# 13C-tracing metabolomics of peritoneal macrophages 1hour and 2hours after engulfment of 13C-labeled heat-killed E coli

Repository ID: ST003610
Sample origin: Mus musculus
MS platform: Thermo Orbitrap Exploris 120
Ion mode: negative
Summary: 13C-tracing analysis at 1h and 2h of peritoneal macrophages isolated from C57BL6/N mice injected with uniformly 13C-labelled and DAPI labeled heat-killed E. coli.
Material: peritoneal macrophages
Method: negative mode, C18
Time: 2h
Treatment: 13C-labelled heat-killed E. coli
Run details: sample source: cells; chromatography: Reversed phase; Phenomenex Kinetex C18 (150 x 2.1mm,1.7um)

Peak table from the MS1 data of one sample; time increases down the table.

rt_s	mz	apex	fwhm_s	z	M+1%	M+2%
2	101.024	1.5e5	1	-	-	-
2	116.972	9.5e4	1	-	-	-
3	160.893	1.9e5	15	-	-	-
3	68.014	1.2e5	3	-	-	-
3	158.893	9.5e4	2	-	-	-
4	162.893	2.7e5	4	-	-	-
4	114.934	9.9e4	5	-	-	-
4	126.965	4.2e5	5	-	-	-
4	75.009	1.1e5	3	-	-	-
4	141.017	5.4e5	2	-	-	-
5	136.892	1.7e5	4	-	-	-
5	158.893	1.0e5	2	-	-	-
6	101.024	1.7e5	4	-	-	-
7	134.895	4.3e5	1	-	-	-
7	96.970	8.4e4	6	-	-	-
7	112.986	3.3e5	12	-	-	-
8	136.892	1.9e5	2	-	-	-
8	114.934	1.1e5	4	-	-	-
8	161.894	1.1e5	9	-	-	-
8	101.024	1.5e5	2	-	-	-
9	162.893	2.5e5	3	-	-	-
9	132.923	8.7e4	6	-	-	-
9	101.024	1.7e5	4	-	-	-
9	126.965	4.2e5	3	-	-	-
9	136.892	1.5e5	3	-	-	-
10	134.895	4.4e5	2	-	-	-
10	98.025	8.4e4	2	-	-	-
10	68.014	1.1e5	10	-	-	-
10	93.021	1.1e5	2	-	-	-
10	115.040	9.3e4	3	-	-	-
11	141.017	5.5e5	1	-	-	-
11	158.893	9.7e4	8	-	-	-
11	101.024	1.7e5	2	-	-	-
11	162.893	2.6e5	5	-	-	-
12	126.965	4.3e5	4	-	-	-
13	101.024	1.7e5	3	-	-	-
13	121.030	5.6e4	3	-	-	-
13	161.022	7.2e4	11	-	-	-
14	116.972	1.1e5	12	-	-	-
15	132.923	8.1e4	5	-	-	-
15	161.894	1.1e5	5	-	-	-
15	134.895	3.4e5	1	-	-	-
15	83.025	2.2e5	5	-	-	-
15	160.893	1.6e5	2	-	-	-
16	98.025	8.3e4	7	-	-	-
16	103.040	2.6e5	2	-	-	-
17	101.024	1.6e5	2	-	-	-
17	80.917	3.8e5	7	-	-	-
17	114.934	1.1e5	5	-	-	-
17	116.972	1.0e5	4	-	-	-
17	112.986	3.3e5	9	-	-	-
17	136.892	1.7e5	2	-	-	-
17	132.923	8.2e4	4	-	-	-
18	161.894	1.0e5	4	-	-	-
18	121.030	6.1e4	8	-	-	-
18	93.021	1.1e5	13	1	4	-
19	217.003	3.8e5	6	-	-	-
19	162.893	2.6e5	2	-	-	-
19	115.040	9.6e4	11	-	-	-
19	158.893	8.8e4	2	-	-	-
19	96.970	8.7e4	9	-	-	-
19	96.960	6.5e4	10	-	-	-
20	68.014	1.1e5	2	-	-	-
20	98.025	8.3e4	1	-	-	-
21	83.025	2.2e5	2	-	-	-
21	98.025	9.1e4	2	-	-	-
21	136.892	1.7e5	3	-	-	-
21	103.040	2.8e5	3	-	-	-
21	114.934	1.0e5	2	-	-	-
21	94.981	7.5e4	3	-	-	-
22	147.959	6.7e4	2	-	-	-
22	68.014	9.8e4	5	-	-	-
23	162.893	2.4e5	2	-	-	-
23	83.025	2.3e5	2	-	-	-
23	159.894	1.6e5	3	-	-	-
23	161.894	9.4e4	3	-	-	-
23	78.919	3.6e5	9	-	-	-
23	112.986	3.1e5	3	-	-	-
23	187.010	8.9e4	14	-	-	-
23	80.917	3.8e5	3	-	-	-
24	162.893	2.3e5	1	-	-	-
24	126.965	4.3e5	4	-	-	-
24	101.024	1.5e5	6	-	-	-
24	114.934	9.2e4	2	-	-	-
24	158.893	9.1e4	3	-	-	-
24	80.917	3.7e5	2	-	-	-
25	160.893	1.5e5	2	-	-	-
25	94.981	7.9e4	11	-	-	-
25	114.934	1.0e5	3	-	-	-
25	161.894	9.6e4	2	-	-	-
25	115.040	9.1e4	3	-	-	-
25	126.965	4.2e5	2	-	-	-
25	83.025	2.4e5	2	1	4	-
25	159.894	1.6e5	6	-	-	-
25	68.014	1.0e5	2	-	-	-
25	96.970	8.1e4	3	-	-	-
26	162.893	2.4e5	2	-	-	-
26	74.025	6.5e4	7	-	-	-
26	121.030	5.9e4	3	-	-	-
26	161.022	7.5e4	6	-	-	-
26	147.959	6.7e4	5	-	-	-
26	115.040	9.4e4	2	1	6	-
26	158.893	8.8e4	2	-	-	-
27	83.025	2.4e5	2	-	-	-
27	136.892	1.4e5	1	-	-	-
27	121.030	5.7e4	1	-	-	-
28	158.893	8.2e4	2	1	6	-
28	80.917	3.7e5	4	-	-	-
29	134.895	5.2e5	2	-	-	-
29	112.986	3.2e5	3	-	-	-
29	162.893	2.5e5	4	-	-	-
29	136.892	1.6e5	3	-	-	-
29	101.024	1.6e5	2	-	-	-
29	132.923	8.6e4	12	-	-	-
29	96.970	8.6e4	3	-	-	-
30	579.027	1.1e5	2	1	21	-
30	318.512	3.0e5	2	1	6	-
30	638.031	6.7e4	2	-	-	-
31	96.960	5.0e5	1	-	-	-
31	80.917	4.2e5	2	-	-	-
31	117.929	2.6e5	29	-	-	-
31	360.971	1.5e5	2	-	-	-
31	340.796	1.3e5	1	1	22	34
31	114.934	1.1e5	4	-	-	-
31	161.894	1.1e5	9	-	-	-
31	217.854	1.1e5	1	-	-	-
31	337.797	7.1e4	1	-	-	-
31	334.798	6.8e4	1	-	-	-
31	143.916	4.7e5	1	-	-	-
31	216.854	4.1e5	3	-	-	-
31	78.919	4.1e5	5	-	-	-
31	103.040	3.0e5	5	-	-	-
31	368.999	2.6e5	2	1	10	-
31	353.995	1.4e5	2	-	-	-
31	342.998	9.6e4	1	-	-	-
31	339.796	5.5e4	2	-	-	-
31	351.997	3.5e5	3	-	-	-
31	275.017	2.1e5	2	-	-	-
31	158.893	1.1e5	4	-	-	-
31	369.982	9.5e4	2	-	-	-
31	445.968	8.4e4	1	-	-	-
31	183.996	7.2e4	2	-	-	-
31	446.928	6.6e4	2	-	-	-
31	463.942	6.3e4	2	-	-	-
31	686.999	6.1e4	1	-	-	-
31	350.996	5.6e5	2	-	-	-
31	444.971	5.3e5	1	-	-	-
31	368.985	5.0e5	2	1	6	35
31	282.953	4.0e5	1	-	-	-
31	194.927	4.0e5	1	-	-	-
31	352.996	3.8e5	2	-	-	-
31	196.885	3.4e5	1	-	-	-
31	273.966	2.7e5	2	-	-	-
31	173.996	2.4e5	2	-	-	-
31	446.966	2.3e5	1	-	-	-
31	695.014	2.2e5	1	1	45	64
31	112.937	2.2e5	4	-	-	-
31	152.986	2.0e5	2	-	-	-
31	160.893	1.8e5	6	-	-	-
31	101.024	1.7e5	3	-	-	-
31	354.994	1.6e5	2	1	26	-
31	629.135	1.6e5	2	1	25	-
31	98.956	1.4e5	2	-	-	-
31	179.883	1.2e5	1	-	-	-
31	466.952	1.1e5	1	-	-	-
31	402.995	1.0e5	4	1	12	-
31	182.997	9.0e4	1	-	-	-
31	389.051	7.7e4	2	-	-	-
31	604.070	7.6e4	2	-	-	-
31	462.944	7.6e4	2	-	-	-
31	532.996	7.2e4	1	-	-	-
31	305.069	6.2e4	2	-	-	-
31	628.056	5.9e4	2	-	-	-
31	206.968	5.8e4	2	-	-	-
31	335.048	5.7e4	1	-	-	-
31	306.961	5.6e4	2	-	-	-
32	143.916	5.4e5	2	-	-	-
32	565.048	3.8e5	2	1	22	6
32	302.534	3.6e5	2	2	24	-
32	329.031	2.4e5	2	-	-	-
32	129.019	1.6e5	1	-	-	-
32	215.937	1.5e5	1	-	-	-
32	164.012	1.5e5	2	-	-	-
32	232.939	1.0e5	2	-	-	-
32	99.926	9.5e4	2	-	-	-
32	343.008	6.7e4	2	-	-	-
32	144.916	6.5e4	2	-	-	-
32	442.017	5.7e4	2	-	-	-
32	442.970	5.3e4	1	-	-	-
32	141.017	5.1e5	1	-	-	-
32	117.019	2.9e5	2	-	-	-
32	168.991	2.7e5	1	-	-	-
32	159.894	1.7e5	8	-	-	-
32	214.969	6.4e4	2	-	-	-
32	366.985	6.3e4	2	-	-	-
32	199.851	6.0e4	2	-	-	-
32	83.025	3.1e5	3	-	-	-
32	188.972	1.8e5	28	-	-	-
32	68.014	1.7e5	7	-	-	-
32	98.025	1.0e5	7	-	-	-
32	196.895	8.6e4	1	-	-	-
32	607.033	8.5e4	1	-	-	-
32	215.067	8.4e4	2	-	-	-
32	73.029	6.1e4	6	-	-	-
33	356.990	2.8e5	2	1	10	-
33	426.022	2.5e5	3	1	12	-
33	580.047	8.8e4	1	-	-	-
33	327.010	6.7e4	1	-	-	-
33	341.025	6.5e4	1	-	-	-
33	284.911	4.9e5	3	1	11	-
33	328.937	3.2e5	1	-	-	-
33	269.916	2.2e5	1	1	13	-
33	289.033	2.0e5	2	-	-	-
33	429.021	2.0e5	2	-	-	-
33	519.052	1.5e5	1	-	-	-
33	286.927	1.2e5	2	-	-	-
33	313.531	1.1e5	2	-	-	-
33	266.922	1.0e5	1	-	-	-
33	180.900	6.7e4	3	-	-	-
33	296.820	1.7e5	1	-	-	-
33	378.981	1.2e5	2	-	-	-
33	333.042	9.3e4	1	-	-	-
33	399.010	8.2e4	2	-	-	-
33	319.566	6.6e4	1	-	-	-
33	489.042	6.6e4	1	-	-	-
33	212.910	6.0e4	1	-	-	-
33	178.973	5.8e4	1	-	-	-
33	300.049	5.7e4	3	-	-	-
33	590.091	5.5e4	2	-	-	-
33	80.917	4.5e5	3	-	-	-
33	233.078	4.4e5	2	-	-	-
33	266.958	2.2e5	2	-	-	-
33	444.980	1.9e5	2	-	-	-
33	354.984	1.4e5	2	-	-	-
33	326.979	1.0e5	2	-	-	-
33	112.999	7.7e4	56	-	-	-
33	446.975	7.6e4	2	-	-	-
33	476.958	6.6e4	1	-	-	-
33	316.981	6.4e4	2	-	-	-
34	266.968	5.3e5	1	-	-	-
34	197.895	5.3e5	1	1	14	-
34	194.937	4.5e5	1	-	-	-
34	128.035	4.2e5	1	-	-	-
34	292.924	3.8e5	1	-	-	-
34	445.053	3.5e5	2	-	-	-
34	216.928	2.8e5	2	-	-	-
34	420.996	2.7e5	2	-	-	-
34	150.890	2.3e5	4	-	-	-
34	314.906	2.2e5	1	-	-	-
34	326.989	1.9e5	2	-	-	-
34	102.056	1.8e5	2	-	-	-
34	88.040	1.7e5	2	-	-	-
34	282.963	1.7e5	1	-	-	-
34	251.989	1.3e5	2	-	-	-
34	198.918	1.2e5	2	-	-	-
34	420.021	1.2e5	2	-	-	-
34	266.005	1.0e5	2	-	-	-
34	204.004	8.8e4	2	-	-	-
34	151.874	8.1e4	3	-	-	-
34	274.872	8.0e4	2	-	-	-
34	151.063	7.9e4	2	-	-	-
34	583.059	7.8e4	1	-	-	-
34	189.989	6.8e4	2	-	-	-
34	364.945	5.9e4	1	-	-	-
34	291.083	5.6e5	1	1	19	-
34	126.965	5.4e5	8	-	-	-
34	170.833	3.5e5	1	-	-	-
34	154.928	3.4e5	3	-	-	-
34	422.954	3.3e5	2	1	13	-
34	178.884	3.3e5	2	-	-	-
34	105.019	3.0e5	1	-	-	-
34	640.140	2.8e5	2	1	27	-
34	244.023	2.7e5	1	-	-	-
34	147.030	2.6e5	1	-	-	-
34	267.072	2.5e5	1	-	-	-
34	129.019	2.3e5	3	-	-	-
34	168.836	2.2e5	1	-	-	-
34	75.009	2.0e5	23	-	-	-
34	230.007	1.9e5	2	-	-	-
34	171.006	1.8e5	2	-	-	-
34	98.974	1.8e5	2	-	-	-
34	193.035	1.7e5	1	-	-	-
34	342.060	1.3e5	1	-	-	-
34	493.027	1.3e5	2	-	-	-
34	206.870	1.3e5	2	-	-	-
34	161.046	1.3e5	2	-	-	-
34	210.931	1.3e5	3	-	-	-
34	198.893	1.2e5	2	-	-	-
34	156.925	1.2e5	2	-	-	-
34	239.034	1.1e5	2	-	-	-
34	253.050	1.1e5	2	-	-	-
34	192.959	1.1e5	3	-	-	-
34	179.892	1.1e5	2	-	-	-
34	227.838	1.0e5	1	-	-	-
34	161.022	1.0e5	46	-	-	-
34	257.811	9.2e4	1	-	-	-
34	509.022	8.5e4	2	-	-	-
34	212.927	8.2e4	3	-	-	-
34	259.808	7.9e4	2	-	-	-
34	110.985	7.6e4	1	-	-	-
34	287.841	7.3e4	1	-	-	-
34	158.925	7.3e4	2	-	-	-
34	333.059	7.2e4	2	-	-	-
34	80.975	7.1e4	2	-	-	-
34	478.087	6.8e4	1	-	-	-
34	478.057	6.5e4	2	-	-	-
34	207.015	6.2e4	2	-	-	-
34	191.861	6.1e4	2	-	-	-
34	165.040	5.2e5	1	-	-	-
34	308.099	5.2e5	1	-	-	-
34	185.013	4.7e5	1	-	-	-
34	92.928	4.6e5	2	-	-	-
34	167.834	3.6e5	1	-	-	-
34	173.009	3.5e5	2	-	-	-
34	208.986	3.4e5	1	-	-	-
34	87.009	3.2e5	2	-	-	-
34	94.925	3.2e5	2	-	-	-
34	242.991	3.1e5	1	-	-	-
34	211.001	2.9e5	1	-	-	-
34	188.866	2.8e5	1	-	-	-
34	225.841	2.2e5	1	-	-	-
34	172.830	2.1e5	1	-	-	-
34	164.838	1.9e5	2	-	-	-
34	71.014	1.7e5	2	-	-	-
34	179.056	1.6e5	1	-	-	-
34	124.991	1.6e5	1	-	-	-
34	157.863	1.6e5	3	-	-	-
34	142.999	1.6e5	1	-	-	-
34	154.869	1.6e5	3	-	-	-
34	168.832	1.6e5	1	-	-	-
34	189.863	1.5e5	1	-	-	-
34	249.881	1.4e5	1	-	-	-
34	99.009	1.4e5	1	-	-	-
34	210.983	1.4e5	1	-	-	-
34	360.070	1.3e5	1	-	-	-
34	85.029	1.1e5	4	-	-	-
34	111.020	1.1e5	1	-	-	-
34	144.870	1.1e5	2	-	-	-
34	244.988	1.0e5	1	-	-	-
34	113.024	9.6e4	1	-	-	-
34	74.025	9.2e4	5	-	-	-
34	178.945	9.2e4	1	-	-	-
34	224.843	8.9e4	2	-	-	-
34	226.012	8.8e4	1	-	-	-
34	72.993	8.7e4	2	-	-	-
34	379.972	8.7e4	1	-	-	-
34	223.927	8.6e4	2	-	-	-
34	208.867	8.1e4	2	-	-	-
34	196.054	7.9e4	1	-	-	-
34	179.857	7.8e4	2	-	-	-
34	186.887	7.7e4	3	-	-	-
34	114.020	7.4e4	5	-	-	-
34	203.067	7.0e4	2	-	-	-
34	119.035	6.5e4	2	-	-	-
34	182.862	6.3e4	2	-	-	-
34	154.975	6.3e4	2	-	-	-
34	159.066	6.2e4	2	-	-	-
34	286.843	6.0e4	2	-	-	-
34	179.860	5.3e4	3	-	-	-
34	78.919	5.1e5	9	-	-	-
34	445.017	4.7e5	2	-	-	-
34	172.989	4.1e5	1	-	-	-
34	218.035	3.9e5	1	-	-	-
34	237.989	3.6e5	2	-	-	-
34	159.965	3.0e5	1	-	-	-
34	252.881	2.6e5	1	-	-	-
34	446.965	2.4e5	1	-	-	-
34	341.999	2.3e5	2	-	-	-
34	164.836	1.7e5	2	-	-	-
34	93.021	1.6e5	17	-	-	-
34	242.080	1.6e5	3	-	-	-
34	111.009	1.5e5	2	-	-	-
34	212.023	1.5e5	1	-	-	-
34	250.880	1.4e5	1	-	-	-
34	152.002	1.4e5	2	-	-	-
34	246.882	1.3e5	1	-	-	-
34	138.890	1.2e5	3	-	-	-
34	460.028	1.1e5	2	-	-	-
34	199.001	1.1e5	3	-	-	-
34	146.867	1.0e5	1	-	-	-
34	220.033	1.0e5	1	-	-	-
34	156.866	9.3e4	4	-	-	-
34	280.036	9.1e4	2	-	-	-
34	377.086	8.5e4	2	-	-	-
34	248.880	8.4e4	1	-	-	-
34	175.988	7.5e4	1	-	-	-
34	251.881	7.5e4	2	-	-	-
34	348.037	6.3e4	1	-	-	-
34	170.911	5.6e4	2	-	-	-
34	256.094	5.6e4	1	-	-	-
34	118.900	5.5e4	4	-	-	-
35	404.044	1.8e5	1	-	-	-
35	492.069	1.7e5	1	-	-	-
35	302.055	1.6e5	1	-	-	-
35	476.075	1.4e5	1	-	-	-
35	272.089	1.4e5	1	-	-	-
35	80.002	1.2e5	8	-	-	-
35	382.550	1.2e5	2	2	37	-
35	66.010	1.2e5	42	-	-	-
35	98.967	1.2e5	3	-	-	-
